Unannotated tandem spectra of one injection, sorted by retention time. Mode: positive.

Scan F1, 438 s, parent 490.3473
<pre>
283.264 ... 100%
284.266 ... 17%
488.300 ... 7%
133.085 ... 7%
89.061 ... 6%
239.239 ... 6%
177.111 ... 5%
</pre>

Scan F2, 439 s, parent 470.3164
<pre>
283.264 ... 100%
284.267 ... 27%
89.059 ... 15%
470.320 ... 12%
133.088 ... 9%
239.235 ... 7%
83.084 ... 6%
95.087 ... 4%
</pre>

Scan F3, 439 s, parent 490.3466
<pre>
283.264 ... 100%
284.268 ... 16%
89.060 ... 12%
488.295 ... 8%
133.086 ... 7%
488.799 ... 6%
177.112 ... 5%
166.089 ... 4%
188.105 ... 4%
</pre>

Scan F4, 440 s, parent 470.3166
<pre>
283.264 ... 100%
284.267 ... 25%
470.311 ... 8%
239.237 ... 7%
133.086 ... 5%
177.111 ... 4%
89.059 ... 4%
95.086 ... 4%
</pre>

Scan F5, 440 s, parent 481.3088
<pre>
283.263 ... 100%
481.309 ... 91%
133.086 ... 22%
284.267 ... 16%
89.059 ... 14%
177.110 ... 11%
</pre>

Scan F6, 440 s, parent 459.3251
<pre>
283.264 ... 100%
284.268 ... 23%
133.086 ... 22%
89.059 ... 20%
177.112 ... 10%
221.139 ... 6%
239.238 ... 4%
</pre>

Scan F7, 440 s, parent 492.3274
<pre>
283.263 ... 100%
284.265 ... 19%
89.060 ... 15%
255.232 ... 15%
166.090 ... 5%
133.086 ... 5%
</pre>

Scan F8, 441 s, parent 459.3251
<pre>
283.264 ... 100%
133.086 ... 25%
89.059 ... 22%
284.268 ... 21%
177.114 ... 9%
87.045 ... 5%
</pre>

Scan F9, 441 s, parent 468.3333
<pre>
283.264 ... 100%
284.269 ... 19%
466.287 ... 19%
466.521 ... 10%
466.788 ... 9%
465.277 ... 6%
177.113 ... 5%
85.099 ... 5%
210.117 ... 5%
133.083 ... 5%
</pre>

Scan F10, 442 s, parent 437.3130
<pre>
283.263 ... 100%
284.267 ... 21%
89.059 ... 20%
177.111 ... 15%
98.984 ... 13%
133.082 ... 12%
239.236 ... 7%
434.774 ... 5%
95.084 ... 4%
</pre>

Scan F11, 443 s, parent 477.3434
<pre>
255.231 ... 100%
256.235 ... 27%
283.256 ... 13%
284.261 ... 9%
282.252 ... 6%
265.722 ... 5%
474.814 ... 5%
285.184 ... 4%
137.007 ... 4%
410.793 ... 4%
439.202 ... 4%
457.322 ... 4%
115.077 ... 4%
306.239 ... 4%
</pre>

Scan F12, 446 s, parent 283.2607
<pre>
283.264 ... 100%
242.234 ... 2%
239.148 ... 2%
149.134 ... 1%
139.113 ... 1%
167.148 ... 1%
173.996 ... 1%
85.103 ... 1%
95.088 ... 1%
242.280 ... 1%
247.243 ... 1%
152.059 ... 1%
156.074 ... 1%
220.218 ... 1%
</pre>

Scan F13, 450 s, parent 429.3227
<pre>
283.262 ... 100%
429.316 ... 84%
427.296 ... 10%
309.292 ... 9%
93.070 ... 8%
284.274 ... 7%
210.123 ... 7%
229.195 ... 6%
139.081 ... 6%
411.257 ... 6%
87.042 ... 6%
108.072 ... 6%
293.176 ... 6%
354.279 ... 6%
</pre>

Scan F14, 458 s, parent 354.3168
<pre>
331.302 ... 100%
313.292 ... 39%
77.006 ... 27%
117.074 ... 16%
349.313 ... 13%
332.311 ... 12%
209.222 ... 11%
331.242 ... 10%
168.109 ... 10%
93.039 ... 9%
109.107 ... 9%
132.090 ... 9%
79.021 ... 9%
75.015 ... 9%
</pre>

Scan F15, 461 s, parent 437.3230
<pre>
437.325 ... 100%
98.986 ... 17%
435.296 ... 3%
116.994 ... 3%
265.245 ... 2%
88.966 ... 2%
121.096 ... 2%
199.006 ... 2%
97.106 ... 1%
159.118 ... 1%
205.119 ... 1%
135.109 ... 1%
435.355 ... 1%
249.010 ... 1%
</pre>

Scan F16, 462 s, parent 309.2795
<pre>
309.282 ... 100%
260.878 ... 13%
99.048 ... 9%
125.129 ... 8%
81.071 ... 8%
307.139 ... 7%
291.157 ... 6%
278.081 ... 5%
</pre>

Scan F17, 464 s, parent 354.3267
<pre>
331.304 ... 100%
313.294 ... 56%
349.308 ... 24%
95.015 ... 20%
117.074 ... 18%
332.308 ... 15%
81.072 ... 13%
79.024 ... 12%
131.090 ... 12%
149.101 ... 10%
129.074 ... 9%
314.293 ... 9%
95.084 ... 8%
135.084 ... 8%
</pre>

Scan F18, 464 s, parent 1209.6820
<pre>
1209.678 ... 100%
1150.668 ... 35%
1207.701 ... 35%
1205.720 ... 30%
161.133 ... 24%
249.168 ... 24%
1206.750 ... 24%
133.086 ... 24%
171.116 ... 23%
149.130 ... 19%
237.160 ... 18%
1149.630 ... 18%
1205.665 ... 17%
311.298 ... 16%
</pre>

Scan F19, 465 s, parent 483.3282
<pre>
481.349 ... 100%
483.330 ... 80%
404.688 ... 5%
330.744 ... 5%
465.359 ... 5%
442.243 ... 5%
</pre>

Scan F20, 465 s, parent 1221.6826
<pre>
1221.680 ... 100%
311.302 ... 19%
1219.810 ... 14%
1054.705 ... 13%
121.100 ... 12%
342.252 ... 11%
1162.617 ... 11%
109.101 ... 10%
195.118 ... 10%
922.589 ... 10%
1218.730 ... 10%
559.466 ... 10%
1101.625 ... 10%
1161.642 ... 10%
</pre>

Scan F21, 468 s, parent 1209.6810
<pre>
1209.685 ... 100%
1207.707 ... 33%
1149.650 ... 25%
1089.613 ... 23%
1029.636 ... 16%
157.099 ... 16%
849.550 ... 16%
1090.649 ... 16%
1027.641 ... 15%
1205.717 ... 14%
1150.638 ... 14%
185.134 ... 12%
1207.813 ... 12%
173.131 ... 11%
</pre>

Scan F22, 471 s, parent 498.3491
<pre>
311.296 ... 100%
133.086 ... 23%
312.298 ... 22%
89.060 ... 18%
177.112 ... 13%
495.325 ... 10%
498.350 ... 6%
221.137 ... 6%
495.825 ... 5%
155.098 ... 4%
</pre>

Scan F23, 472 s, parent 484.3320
<pre>
311.295 ... 100%
312.301 ... 11%
115.113 ... 6%
313.300 ... 5%
97.101 ... 4%
117.091 ... 4%
481.257 ... 4%
</pre>

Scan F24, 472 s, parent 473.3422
<pre>
311.295 ... 100%
133.085 ... 23%
89.059 ... 21%
312.299 ... 20%
177.112 ... 17%
171.140 ... 7%
221.140 ... 6%
87.047 ... 5%
471.325 ... 5%
227.204 ... 4%
</pre>

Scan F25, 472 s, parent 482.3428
<pre>
311.295 ... 100%
89.060 ... 12%
312.293 ... 9%
480.295 ... 5%
177.114 ... 4%
87.043 ... 4%
199.127 ... 4%
</pre>

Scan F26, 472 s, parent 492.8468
<pre>
311.295 ... 100%
89.059 ... 21%
133.085 ... 20%
312.299 ... 15%
177.112 ... 14%
221.138 ... 4%
</pre>

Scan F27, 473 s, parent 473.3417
<pre>
311.294 ... 100%
89.059 ... 30%
133.085 ... 29%
312.300 ... 24%
177.112 ... 19%
155.100 ... 5%
102.068 ... 5%
</pre>

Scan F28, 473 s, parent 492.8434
<pre>
311.294 ... 100%
89.060 ... 26%
133.085 ... 21%
177.112 ... 15%
312.299 ... 13%
123.116 ... 4%
</pre>

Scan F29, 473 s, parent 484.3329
<pre>
311.295 ... 100%
312.296 ... 14%
267.268 ... 9%
166.092 ... 6%
97.100 ... 5%
133.085 ... 5%
</pre>

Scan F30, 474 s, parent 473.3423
<pre>
311.295 ... 100%
133.086 ... 27%
312.297 ... 22%
89.059 ... 19%
177.112 ... 15%
155.103 ... 4%
175.134 ... 4%
</pre>

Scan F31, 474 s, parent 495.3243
<pre>
311.295 ... 100%
495.324 ... 80%
312.299 ... 29%
89.060 ... 28%
133.086 ... 26%
177.112 ... 20%
221.142 ... 7%
267.268 ... 7%
134.090 ... 5%
317.324 ... 5%
</pre>

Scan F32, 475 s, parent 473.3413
<pre>
311.294 ... 100%
312.295 ... 17%
177.112 ... 16%
133.084 ... 16%
89.060 ... 9%
221.139 ... 8%
117.094 ... 6%
310.088 ... 5%
87.043 ... 5%
124.080 ... 5%
95.084 ... 4%
470.305 ... 4%
313.295 ... 4%
</pre>

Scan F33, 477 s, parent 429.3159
<pre>
311.295 ... 100%
312.295 ... 21%
87.042 ... 13%
85.100 ... 12%
216.997 ... 10%
133.081 ... 10%
143.103 ... 10%
427.277 ... 10%
177.112 ... 9%
427.314 ... 9%
415.272 ... 9%
426.771 ... 9%
131.072 ... 8%
111.070 ... 8%
</pre>

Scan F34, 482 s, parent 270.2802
<pre>
270.281 ... 100%
252.268 ... 9%
113.060 ... 7%
189.085 ... 7%
97.101 ... 6%
84.080 ... 5%
83.084 ... 4%
85.098 ... 4%
187.137 ... 4%
81.032 ... 4%
</pre>

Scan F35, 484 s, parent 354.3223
<pre>
331.303 ... 100%
313.293 ... 33%
95.016 ... 25%
349.311 ... 19%
332.307 ... 18%
131.090 ... 12%
117.074 ... 10%
85.045 ... 8%
132.091 ... 7%
253.210 ... 7%
139.080 ... 7%
113.028 ... 7%
75.025 ... 7%
77.004 ... 6%
</pre>

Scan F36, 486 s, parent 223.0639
<pre>
223.066 ... 100%
209.011 ... 44%
200.972 ... 38%
191.000 ... 22%
155.977 ... 22%
207.042 ... 20%
163.046 ... 14%
149.128 ... 10%
192.006 ... 10%
151.024 ... 9%
204.141 ... 9%
198.985 ... 8%
181.985 ... 6%
</pre>

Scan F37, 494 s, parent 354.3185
<pre>
331.303 ... 100%
354.321 ... 72%
313.292 ... 40%
95.018 ... 29%
349.310 ... 23%
75.026 ... 19%
77.006 ... 19%
131.088 ... 16%
117.074 ... 14%
149.099 ... 14%
332.304 ... 11%
93.038 ... 10%
129.074 ... 9%
314.293 ... 6%
</pre>

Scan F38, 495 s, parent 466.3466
<pre>
177.115 ... 100%
133.082 ... 85%
81.072 ... 82%
227.195 ... 67%
178.116 ... 65%
268.262 ... 57%
89.057 ... 55%
131.070 ... 55%
109.100 ... 53%
155.097 ... 50%
329.317 ... 48%
464.299 ... 47%
121.100 ... 43%
446.778 ... 43%
</pre>

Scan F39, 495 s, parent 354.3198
<pre>
331.302 ... 100%
354.320 ... 46%
313.293 ... 30%
332.304 ... 24%
349.312 ... 14%
147.084 ... 12%
95.016 ... 10%
117.073 ... 8%
75.028 ... 7%
115.057 ... 7%
83.078 ... 7%
312.323 ... 7%
93.036 ... 6%
109.101 ... 6%
</pre>

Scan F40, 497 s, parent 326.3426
<pre>
326.338 ... 100%
324.328 ... 19%
284.298 ... 15%
310.313 ... 10%
213.146 ... 9%
271.250 ... 9%
241.201 ... 7%
256.222 ... 7%
285.279 ... 6%
171.120 ... 6%
239.148 ... 6%
303.296 ... 6%
286.309 ... 6%
147.114 ... 4%
</pre>

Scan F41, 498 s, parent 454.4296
<pre>
436.416 ... 100%
184.135 ... 33%
454.427 ... 31%
98.983 ... 29%
270.318 ... 17%
138.127 ... 15%
452.505 ... 14%
139.132 ... 11%
177.161 ... 11%
127.108 ... 10%
129.068 ... 10%
117.092 ... 9%
166.119 ... 9%
87.043 ... 8%
</pre>

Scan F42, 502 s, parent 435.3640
<pre>
98.984 ... 100%
433.295 ... 26%
229.001 ... 12%
198.996 ... 11%
247.014 ... 11%
116.994 ... 9%
214.984 ... 8%
213.008 ... 6%
267.167 ... 6%
216.994 ... 5%
100.984 ... 5%
85.107 ... 4%
301.098 ... 4%
281.104 ... 4%
</pre>

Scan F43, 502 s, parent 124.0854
<pre>
124.086 ... 100%
83.056 ... 4%
</pre>

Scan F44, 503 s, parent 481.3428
<pre>
481.347 ... 100%
479.249 ... 12%
87.043 ... 12%
116.084 ... 7%
85.100 ... 7%
233.176 ... 7%
363.322 ... 7%
89.061 ... 7%
131.067 ... 6%
358.105 ... 6%
203.130 ... 6%
467.343 ... 6%
313.270 ... 6%
116.999 ... 5%
</pre>

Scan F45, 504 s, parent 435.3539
<pre>
98.984 ... 100%
433.303 ... 57%
213.007 ... 34%
228.999 ... 24%
116.995 ... 22%
247.010 ... 14%
194.995 ... 12%
198.991 ... 10%
230.006 ... 9%
283.262 ... 9%
197.014 ... 8%
234.992 ... 8%
233.003 ... 7%
151.095 ... 7%
</pre>

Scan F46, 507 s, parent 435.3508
<pre>
98.984 ... 100%
433.298 ... 40%
116.994 ... 19%
214.986 ... 14%
229.005 ... 11%
198.997 ... 11%
194.995 ... 10%
217.002 ... 10%
267.094 ... 8%
199.179 ... 7%
247.015 ... 6%
230.007 ... 6%
283.258 ... 6%
230.992 ... 5%
</pre>

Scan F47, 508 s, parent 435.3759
<pre>
98.984 ... 100%
433.300 ... 27%
214.987 ... 12%
197.008 ... 11%
228.998 ... 8%
213.003 ... 8%
198.996 ... 6%
297.119 ... 6%
247.016 ... 5%
194.994 ... 5%
267.170 ... 5%
433.240 ... 4%
</pre>

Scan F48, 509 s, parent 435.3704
<pre>
98.985 ... 100%
433.295 ... 37%
116.993 ... 17%
213.006 ... 14%
198.989 ... 10%
197.015 ... 10%
267.173 ... 9%
247.012 ... 6%
194.994 ... 5%
234.009 ... 5%
199.169 ... 5%
</pre>

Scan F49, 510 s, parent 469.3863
<pre>
469.388 ... 100%
466.534 ... 34%
467.545 ... 13%
467.332 ... 12%
351.354 ... 3%
85.107 ... 3%
378.300 ... 3%
166.061 ... 3%
467.382 ... 3%
449.401 ... 2%
138.135 ... 2%
227.205 ... 2%
291.307 ... 2%
322.040 ... 2%
</pre>

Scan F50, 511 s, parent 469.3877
<pre>
469.388 ... 100%
466.535 ... 37%
467.539 ... 32%
467.335 ... 16%
465.528 ... 6%
81.070 ... 4%
89.065 ... 4%
375.235 ... 3%
185.183 ... 3%
250.137 ... 3%
221.136 ... 3%
270.246 ... 3%
436.757 ... 3%
181.127 ... 2%
</pre>

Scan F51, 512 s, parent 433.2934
<pre>
98.984 ... 100%
433.299 ... 44%
116.995 ... 13%
267.091 ... 8%
213.006 ... 8%
197.013 ... 8%
281.105 ... 7%
431.365 ... 6%
229.007 ... 6%
247.010 ... 6%
</pre>

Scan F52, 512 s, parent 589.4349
<pre>
227.201 ... 100%
117.090 ... 34%
133.085 ... 20%
228.208 ... 19%
87.044 ... 17%
233.175 ... 17%
175.135 ... 16%
173.156 ... 12%
115.111 ... 12%
587.415 ... 11%
311.292 ... 10%
199.167 ... 10%
255.232 ... 9%
291.216 ... 9%
</pre>

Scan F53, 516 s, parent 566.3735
<pre>
566.372 ... 100%
227.202 ... 52%
282.283 ... 18%
117.052 ... 13%
199.168 ... 12%
175.137 ... 10%
204.147 ... 9%
310.309 ... 9%
311.292 ... 9%
564.357 ... 8%
183.174 ... 8%
309.326 ... 8%
283.283 ... 7%
117.091 ... 7%
</pre>

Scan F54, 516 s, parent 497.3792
<pre>
497.381 ... 100%
494.562 ... 22%
98.982 ... 18%
495.563 ... 14%
267.174 ... 9%
494.522 ... 8%
270.325 ... 8%
475.392 ... 8%
370.174 ... 7%
311.306 ... 6%
111.116 ... 6%
435.368 ... 6%
109.100 ... 5%
306.957 ... 5%
</pre>

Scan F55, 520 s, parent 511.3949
<pre>
511.391 ... 100%
508.546 ... 77%
509.554 ... 53%
227.201 ... 40%
256.264 ... 19%
239.148 ... 9%
173.995 ... 8%
255.243 ... 8%
509.385 ... 7%
265.167 ... 6%
89.059 ... 6%
257.267 ... 6%
157.129 ... 5%
274.275 ... 5%
</pre>

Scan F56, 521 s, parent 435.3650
<pre>
98.984 ... 100%
433.300 ... 22%
228.999 ... 12%
116.995 ... 10%
197.011 ... 9%
435.359 ... 6%
267.093 ... 6%
99.116 ... 5%
213.005 ... 5%
194.997 ... 5%
214.008 ... 5%
433.351 ... 5%
232.994 ... 4%
268.178 ... 4%
</pre>

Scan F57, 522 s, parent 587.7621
<pre>
585.431 ... 100%
117.091 ... 40%
117.055 ... 38%
175.134 ... 20%
233.173 ... 18%
291.218 ... 17%
171.135 ... 16%
255.233 ... 10%
101.098 ... 9%
465.401 ... 8%
173.156 ... 8%
177.114 ... 8%
115.114 ... 7%
199.173 ... 7%
</pre>

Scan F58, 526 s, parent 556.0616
<pre>
553.411 ... 100%
117.091 ... 51%
554.413 ... 38%
186.125 ... 33%
175.135 ... 26%
215.143 ... 14%
233.175 ... 14%
204.158 ... 10%
137.107 ... 9%
227.201 ... 8%
291.221 ... 7%
81.032 ... 6%
146.110 ... 6%
553.280 ... 5%
</pre>

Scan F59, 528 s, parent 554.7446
<pre>
117.091 ... 100%
175.136 ... 39%
233.174 ... 30%
227.201 ... 25%
186.128 ... 20%
291.218 ... 19%
146.112 ... 16%
371.244 ... 16%
115.077 ... 15%
108.086 ... 15%
99.078 ... 15%
182.134 ... 13%
157.100 ... 12%
313.204 ... 11%
</pre>

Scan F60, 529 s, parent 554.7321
<pre>
117.092 ... 100%
175.134 ... 73%
227.201 ... 42%
233.178 ... 32%
215.147 ... 18%
137.106 ... 16%
108.085 ... 16%
176.137 ... 16%
186.123 ... 15%
115.071 ... 14%
195.148 ... 14%
81.033 ... 12%
99.080 ... 12%
349.256 ... 11%
</pre>

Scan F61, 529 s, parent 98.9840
<pre>
98.985 ... 100%
98.071 ... 3%
98.950 ... 3%
99.055 ... 3%
</pre>

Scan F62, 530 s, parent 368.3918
<pre>
368.388 ... 100%
366.226 ... 9%
199.173 ... 7%
155.147 ... 6%
176.137 ... 6%
201.204 ... 6%
227.147 ... 6%
234.141 ... 6%
109.099 ... 6%
321.283 ... 6%
357.789 ... 6%
260.113 ... 5%
200.199 ... 5%
311.280 ... 4%
</pre>

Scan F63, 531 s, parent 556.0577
<pre>
117.092 ... 100%
175.135 ... 65%
81.032 ... 50%
233.176 ... 43%
186.126 ... 33%
554.431 ... 31%
273.186 ... 30%
157.102 ... 26%
115.071 ... 24%
244.165 ... 22%
146.114 ... 21%
157.125 ... 19%
215.146 ... 19%
227.202 ... 18%
</pre>

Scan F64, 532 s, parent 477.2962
<pre>
98.984 ... 100%
435.360 ... 19%
267.169 ... 15%
116.994 ... 8%
</pre>

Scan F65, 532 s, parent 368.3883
<pre>
368.392 ... 100%
349.320 ... 12%
327.199 ... 12%
366.372 ... 6%
296.328 ... 6%
352.374 ... 5%
324.326 ... 4%
355.059 ... 4%
</pre>

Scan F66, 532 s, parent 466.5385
<pre>
466.535 ... 100%
227.202 ... 11%
299.056 ... 6%
455.313 ... 6%
121.103 ... 5%
217.143 ... 5%
132.080 ... 5%
149.039 ... 4%
421.349 ... 4%
195.124 ... 4%
214.255 ... 4%
261.101 ... 4%
283.042 ... 4%
273.248 ... 3%
</pre>

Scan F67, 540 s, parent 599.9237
<pre>
227.201 ... 100%
599.918 ... 52%
203.132 ... 52%
255.236 ... 47%
81.032 ... 24%
569.306 ... 23%
495.224 ... 22%
597.435 ... 22%
117.090 ... 22%
215.151 ... 22%
333.187 ... 21%
231.185 ... 20%
334.242 ... 20%
171.217 ... 19%
</pre>

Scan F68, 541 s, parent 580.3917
<pre>
580.386 ... 100%
117.091 ... 50%
255.231 ... 37%
282.280 ... 35%
324.290 ... 34%
175.128 ... 30%
227.200 ... 19%
283.260 ... 18%
299.310 ... 18%
280.264 ... 17%
325.299 ... 15%
101.101 ... 12%
291.218 ... 11%
298.271 ... 11%
</pre>

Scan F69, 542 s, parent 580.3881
<pre>
580.388 ... 100%
117.089 ... 34%
175.135 ... 24%
255.229 ... 15%
429.283 ... 15%
282.282 ... 13%
233.178 ... 12%
324.289 ... 11%
157.129 ... 11%
199.167 ... 11%
283.272 ... 11%
310.314 ... 10%
229.148 ... 10%
131.024 ... 10%
</pre>

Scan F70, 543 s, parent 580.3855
<pre>
580.391 ... 100%
324.285 ... 20%
255.237 ... 15%
371.239 ... 14%
117.090 ... 14%
186.121 ... 13%
283.279 ... 12%
101.096 ... 11%
137.103 ... 11%
175.007 ... 10%
351.256 ... 10%
561.237 ... 10%
247.155 ... 9%
342.248 ... 9%
</pre>

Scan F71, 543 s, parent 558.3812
<pre>
558.378 ... 100%
124.083 ... 56%
556.405 ... 39%
227.200 ... 36%
85.103 ... 28%
121.101 ... 28%
556.323 ... 27%
391.198 ... 26%
504.339 ... 26%
447.267 ... 20%
555.440 ... 18%
189.127 ... 18%
101.057 ... 17%
335.159 ... 17%
</pre>

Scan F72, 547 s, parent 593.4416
<pre>
175.133 ... 100%
117.091 ... 84%
186.125 ... 66%
215.144 ... 47%
310.314 ... 44%
157.105 ... 38%
233.172 ... 32%
81.033 ... 22%
433.305 ... 22%
204.159 ... 21%
311.293 ... 20%
590.061 ... 20%
115.074 ... 18%
313.195 ... 18%
</pre>

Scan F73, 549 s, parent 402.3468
<pre>
402.351 ... 100%
177.091 ... 27%
137.063 ... 21%
136.053 ... 10%
138.064 ... 10%
299.164 ... 8%
149.098 ... 7%
297.305 ... 7%
319.244 ... 6%
165.090 ... 6%
374.304 ... 5%
192.099 ... 5%
301.172 ... 5%
101.094 ... 5%
</pre>

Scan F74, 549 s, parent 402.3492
<pre>
402.351 ... 100%
137.059 ... 46%
177.092 ... 19%
136.051 ... 14%
163.068 ... 12%
192.119 ... 12%
138.063 ... 10%
400.312 ... 10%
400.278 ... 8%
205.191 ... 8%
123.084 ... 8%
133.101 ... 8%
299.157 ... 7%
400.365 ... 7%
</pre>

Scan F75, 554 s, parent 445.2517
<pre>
445.246 ... 100%
443.316 ... 25%
133.082 ... 14%
107.969 ... 12%
399.226 ... 10%
400.246 ... 10%
149.024 ... 10%
195.116 ... 8%
214.134 ... 8%
137.061 ... 8%
275.091 ... 7%
139.081 ... 7%
319.295 ... 7%
165.129 ... 7%
</pre>

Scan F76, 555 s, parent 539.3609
<pre>
537.411 ... 100%
282.279 ... 71%
537.532 ... 39%
87.045 ... 20%
223.066 ... 18%
283.286 ... 18%
536.601 ... 16%
281.297 ... 13%
298.244 ... 11%
537.249 ... 10%
299.310 ... 8%
355.075 ... 8%
300.313 ... 8%
111.123 ... 8%
</pre>

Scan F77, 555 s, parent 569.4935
<pre>
282.280 ... 100%
311.312 ... 74%
283.284 ... 70%
566.567 ... 68%
310.307 ... 66%
309.323 ... 34%
310.335 ... 25%
300.308 ... 22%
567.582 ... 19%
299.320 ... 18%
567.503 ... 13%
328.338 ... 12%
215.198 ... 11%
271.243 ... 11%
</pre>

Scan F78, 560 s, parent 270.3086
<pre>
96.089 ... 100%
171.079 ... 100%
208.088 ... 97%
121.102 ... 67%
253.099 ... 58%
81.071 ... 52%
</pre>

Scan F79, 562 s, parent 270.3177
<pre>
270.316 ... 100%
254.248 ... 7%
137.128 ... 7%
171.080 ... 6%
111.080 ... 5%
253.092 ... 5%
</pre>

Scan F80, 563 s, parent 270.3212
<pre>
99.114 ... 100%
150.103 ... 94%
149.097 ... 71%
228.232 ... 71%
110.104 ... 68%
244.050 ... 62%
230.252 ... 59%
252.239 ... 56%
</pre>

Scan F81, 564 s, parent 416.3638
<pre>
416.366 ... 100%
151.075 ... 77%
150.067 ... 25%
152.078 ... 8%
191.108 ... 7%
205.119 ... 6%
189.129 ... 6%
175.150 ... 5%
221.222 ... 4%
98.995 ... 4%
165.095 ... 4%
179.179 ... 4%
219.129 ... 4%
179.112 ... 4%
</pre>

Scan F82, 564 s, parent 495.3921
<pre>
98.985 ... 100%
435.362 ... 35%
116.994 ... 25%
267.174 ... 13%
87.044 ... 11%
475.393 ... 11%
171.019 ... 10%
138.949 ... 8%
451.367 ... 8%
119.084 ... 7%
158.046 ... 7%
449.337 ... 7%
255.237 ... 7%
122.103 ... 6%
</pre>

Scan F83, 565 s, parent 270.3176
<pre>
124.075 ... 100%
</pre>

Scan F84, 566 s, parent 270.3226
<pre>
100.988 ... 100%
254.232 ... 96%
95.082 ... 82%
268.103 ... 71%
93.067 ... 64%
</pre>

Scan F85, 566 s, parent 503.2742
<pre>
503.280 ... 100%
457.280 ... 17%
501.267 ... 10%
501.362 ... 9%
124.991 ... 8%
206.114 ... 8%
245.156 ... 8%
219.104 ... 7%
501.331 ... 7%
319.124 ... 7%
500.383 ... 6%
501.132 ... 6%
100.084 ... 5%
169.997 ... 5%
</pre>

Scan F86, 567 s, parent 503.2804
<pre>
503.283 ... 100%
501.309 ... 24%
457.280 ... 20%
157.021 ... 9%
487.360 ... 8%
221.144 ... 8%
242.286 ... 7%
408.382 ... 7%
483.803 ... 7%
443.256 ... 6%
476.680 ... 6%
501.455 ... 6%
501.263 ... 6%
176.117 ... 5%
</pre>

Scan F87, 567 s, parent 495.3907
<pre>
98.984 ... 100%
435.365 ... 30%
133.091 ... 9%
267.173 ... 8%
177.124 ... 8%
492.217 ... 8%
273.264 ... 7%
493.257 ... 7%
491.985 ... 7%
203.120 ... 7%
268.306 ... 6%
181.099 ... 6%
436.366 ... 6%
268.182 ... 5%
</pre>

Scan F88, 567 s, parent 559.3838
<pre>
559.385 ... 100%
124.089 ... 50%
264.272 ... 23%
87.046 ... 14%
515.325 ... 11%
557.412 ... 9%
516.334 ... 8%
279.241 ... 7%
361.320 ... 7%
262.249 ... 7%
278.289 ... 7%
257.229 ... 6%
126.094 ... 5%
511.334 ... 5%
</pre>

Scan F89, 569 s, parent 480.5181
<pre>
480.515 ... 100%
98.984 ... 22%
133.092 ... 13%
436.360 ... 12%
80.979 ... 8%
100.988 ... 8%
256.291 ... 8%
199.176 ... 7%
465.370 ... 7%
310.297 ... 6%
435.359 ... 6%
145.083 ... 5%
177.116 ... 5%
435.207 ... 5%
</pre>

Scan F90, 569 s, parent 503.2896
<pre>
503.283 ... 100%
501.320 ... 13%
399.240 ... 13%
501.366 ... 13%
457.279 ... 8%
501.245 ... 7%
325.193 ... 7%
233.170 ... 7%
389.167 ... 6%
146.089 ... 6%
239.112 ... 6%
175.128 ... 6%
273.936 ... 6%
341.185 ... 5%
</pre>

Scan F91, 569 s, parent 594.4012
<pre>
594.404 ... 100%
310.312 ... 16%
591.932 ... 16%
227.199 ... 12%
563.176 ... 8%
311.308 ... 8%
591.373 ... 8%
117.092 ... 7%
592.387 ... 7%
327.337 ... 6%
99.079 ... 6%
592.186 ... 6%
225.051 ... 5%
591.509 ... 5%
</pre>

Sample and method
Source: Homo sapiens
MS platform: maXis
Preparation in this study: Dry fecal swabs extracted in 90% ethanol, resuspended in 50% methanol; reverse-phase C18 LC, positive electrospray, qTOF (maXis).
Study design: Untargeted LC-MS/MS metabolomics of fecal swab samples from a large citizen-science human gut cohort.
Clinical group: unhealthy (not otherwise specified)
Material: feces
Extract: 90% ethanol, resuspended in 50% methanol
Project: AmericanGut3K dataset
Repository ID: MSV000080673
